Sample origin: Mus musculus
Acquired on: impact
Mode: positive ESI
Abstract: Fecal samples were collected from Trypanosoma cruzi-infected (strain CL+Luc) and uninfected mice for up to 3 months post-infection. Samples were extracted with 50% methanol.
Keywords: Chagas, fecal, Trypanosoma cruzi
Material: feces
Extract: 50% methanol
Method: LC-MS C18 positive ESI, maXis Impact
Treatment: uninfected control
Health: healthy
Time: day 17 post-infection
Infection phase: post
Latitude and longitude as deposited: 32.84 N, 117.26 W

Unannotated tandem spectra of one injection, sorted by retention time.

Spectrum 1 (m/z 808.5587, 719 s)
m/z (Th)	808.557	475.309	759.855	759.523	745.178	99.086	447.296	621.413	795.548	760.196	117.098	505.342	157.125	679.462
abundance	1.00	0.08	0.06	0.06	0.05	0.05	0.05	0.05	0.04	0.04	0.04	0.04	0.04	0.04

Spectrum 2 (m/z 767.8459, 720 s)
m/z (Th)	745.184	744.849	745.517	745.853	746.184	764.185	764.521	764.857	226.956	765.188	746.520	765.527	765.762	496.336
abundance	1.00	0.95	0.70	0.36	0.15	0.13	0.12	0.10	0.08	0.08	0.06	0.04	0.04	0.04

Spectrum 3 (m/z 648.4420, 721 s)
m/z (Th)	648.438	645.436	645.183	645.690	644.939	645.935	646.429	431.280	489.323	402.264	634.181	598.406	646.929	438.282
abundance	1.00	0.45	0.39	0.26	0.21	0.11	0.11	0.07	0.06	0.05	0.05	0.05	0.05	0.05

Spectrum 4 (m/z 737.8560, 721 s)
m/z (Th)	447.296	438.293	117.096	496.335	175.137	679.463	467.312	409.271	505.337	621.420	380.251	525.354	389.254	563.381
abundance	1.00	0.93	0.90	0.84	0.76	0.76	0.74	0.73	0.71	0.68	0.61	0.60	0.56	0.55

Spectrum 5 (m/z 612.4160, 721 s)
m/z (Th)	612.415	467.310	87.050	158.968	226.958	380.258	475.303	417.258	99.087	417.770	588.386	389.253	446.292	496.331
abundance	1.00	0.12	0.08	0.06	0.05	0.05	0.05	0.05	0.05	0.05	0.05	0.05	0.05	0.05

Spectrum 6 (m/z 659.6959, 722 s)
m/z (Th)	659.696	656.442	489.326	511.338	554.374	497.328	562.375	504.328	409.267	496.330	453.295	446.292	656.190	482.318
abundance	1.00	0.07	0.06	0.04	0.04	0.04	0.04	0.04	0.04	0.04	0.04	0.04	0.04	0.04

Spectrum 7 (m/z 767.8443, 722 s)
m/z (Th)	744.847	745.183	745.514	745.851	764.525	746.189	764.188	764.859	226.955	765.204	765.524	746.523	765.266	729.240
abundance	1.00	0.91	0.71	0.39	0.22	0.19	0.17	0.12	0.08	0.07	0.07	0.05	0.05	0.04

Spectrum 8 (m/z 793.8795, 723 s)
m/z (Th)	793.881	745.185	745.517	744.846	745.850	482.317	438.293	496.330	467.311	409.268	117.096	447.296	767.515	511.341
abundance	1.00	0.15	0.11	0.10	0.05	0.05	0.05	0.05	0.04	0.04	0.04	0.04	0.04	0.04

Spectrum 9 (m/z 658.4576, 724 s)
m/z (Th)	467.313	656.439	438.293	554.374	380.250	439.279	117.095	409.776	656.190	431.283	496.333	373.243	396.244	554.872
abundance	1.00	0.93	0.92	0.86	0.86	0.85	0.84	0.82	0.81	0.79	0.78	0.76	0.74	0.73

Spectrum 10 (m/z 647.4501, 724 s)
m/z (Th)	645.185	645.436	644.932	645.695	117.095	496.335	438.295	547.870	402.259	554.371	431.286	645.934	554.884	175.137
abundance	1.00	0.92	0.74	0.54	0.36	0.28	0.28	0.27	0.27	0.26	0.26	0.25	0.25	0.24

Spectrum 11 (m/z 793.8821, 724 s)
m/z (Th)	793.881	745.182	744.850	745.518	467.314	453.292	117.096	511.336	175.137	424.277	496.331	511.839	409.269	447.294
abundance	1.00	0.11	0.10	0.07	0.06	0.05	0.05	0.05	0.05	0.05	0.04	0.04	0.04	0.04

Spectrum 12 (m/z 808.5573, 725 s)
m/z (Th)	808.556	117.094	475.306	417.268	175.137	504.332	233.179	562.369	405.244	620.413	525.353	533.352	409.269	695.454
abundance	1.00	0.06	0.05	0.05	0.05	0.04	0.04	0.04	0.04	0.04	0.04	0.04	0.04	0.04

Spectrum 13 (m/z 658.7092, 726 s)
m/z (Th)	467.312	117.096	447.297	525.358	489.327	389.253	496.334	175.137	409.272	425.268	446.293	505.338	380.251	504.326
abundance	1.00	0.89	0.81	0.79	0.73	0.72	0.71	0.68	0.61	0.61	0.60	0.59	0.59	0.58

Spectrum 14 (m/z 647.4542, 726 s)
m/z (Th)	645.185	645.441	644.938	525.353	467.314	117.096	409.268	402.260	447.303	438.296	518.347	395.255	460.307	645.688
abundance	1.00	0.87	0.59	0.45	0.44	0.43	0.41	0.41	0.40	0.38	0.37	0.36	0.36	0.34

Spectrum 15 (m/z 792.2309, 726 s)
m/z (Th)	117.095	745.180	744.851	467.312	438.291	453.296	745.522	767.514	175.137	99.086	511.339	424.274	496.334	389.254
abundance	1.00	0.96	0.85	0.84	0.81	0.79	0.73	0.71	0.67	0.66	0.65	0.65	0.65	0.61

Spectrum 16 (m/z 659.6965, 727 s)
m/z (Th)	659.696	496.331	525.352	409.272	467.310	117.096	519.340	438.294	583.394	547.368	447.294	460.307	483.308	505.333
abundance	1.00	0.06	0.06	0.05	0.05	0.05	0.05	0.04	0.04	0.04	0.04	0.04	0.04	0.04

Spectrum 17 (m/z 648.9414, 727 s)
m/z (Th)	648.941	647.434	431.285	525.351	438.291	117.095	467.311	621.421	489.327	460.303	409.268	548.359	453.298	99.086
abundance	1.00	0.09	0.07	0.07	0.07	0.07	0.07	0.06	0.05	0.05	0.05	0.05	0.05	0.05

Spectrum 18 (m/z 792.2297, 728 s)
m/z (Th)	117.095	453.291	175.138	744.849	467.315	482.314	496.330	424.274	540.358	511.338	621.421	395.253	737.499	87.050
abundance	1.00	0.74	0.73	0.69	0.68	0.67	0.66	0.65	0.64	0.61	0.61	0.58	0.58	0.57

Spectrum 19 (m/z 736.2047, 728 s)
m/z (Th)	438.293	447.294	117.096	175.136	467.315	389.254	505.337	496.334	525.358	233.178	679.461	563.379	409.267	380.248
abundance	1.00	0.92	0.87	0.82	0.72	0.69	0.64	0.54	0.53	0.53	0.51	0.49	0.48	0.48

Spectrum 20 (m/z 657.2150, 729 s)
m/z (Th)	467.309	409.268	554.372	117.095	525.851	583.395	438.293	453.294	496.332	525.355	496.837	447.294	380.248	99.086
abundance	1.00	0.80	0.78	0.67	0.67	0.66	0.62	0.62	0.62	0.61	0.59	0.56	0.51	0.50

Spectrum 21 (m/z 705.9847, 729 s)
m/z (Th)	702.981	703.972	703.715	703.474	702.730	704.219	447.290	99.086	403.250	704.469	475.310	693.459	133.091	670.440
abundance	1.00	0.87	0.69	0.68	0.60	0.52	0.50	0.48	0.47	0.46	0.44	0.44	0.44	0.42

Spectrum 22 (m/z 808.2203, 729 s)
m/z (Th)	808.222	117.096	505.334	475.308	175.136	496.335	504.328	389.252	562.372	447.294	99.085	591.395	679.458	233.179
abundance	1.00	0.07	0.06	0.06	0.06	0.06	0.06	0.06	0.05	0.05	0.05	0.05	0.05	0.05

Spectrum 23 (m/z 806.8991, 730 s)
m/z (Th)	117.095	446.290	99.086	175.135	388.245	562.372	475.310	157.127	533.349	467.310	438.290	795.543	679.460	447.292
abundance	1.00	0.70	0.69	0.68	0.67	0.65	0.63	0.62	0.60	0.59	0.58	0.58	0.55	0.55

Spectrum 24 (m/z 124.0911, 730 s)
m/z (Th)	124.092	83.066	122.101	106.069
abundance	1.00	0.22	0.19	0.05

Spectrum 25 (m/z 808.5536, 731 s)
m/z (Th)	808.554	475.309	417.268	438.286	533.850	467.305	175.138	679.461	620.411	533.351	388.247	99.086	446.287	117.095
abundance	1.00	0.05	0.04	0.04	0.04	0.04	0.04	0.03	0.03	0.03	0.03	0.03	0.03	0.03
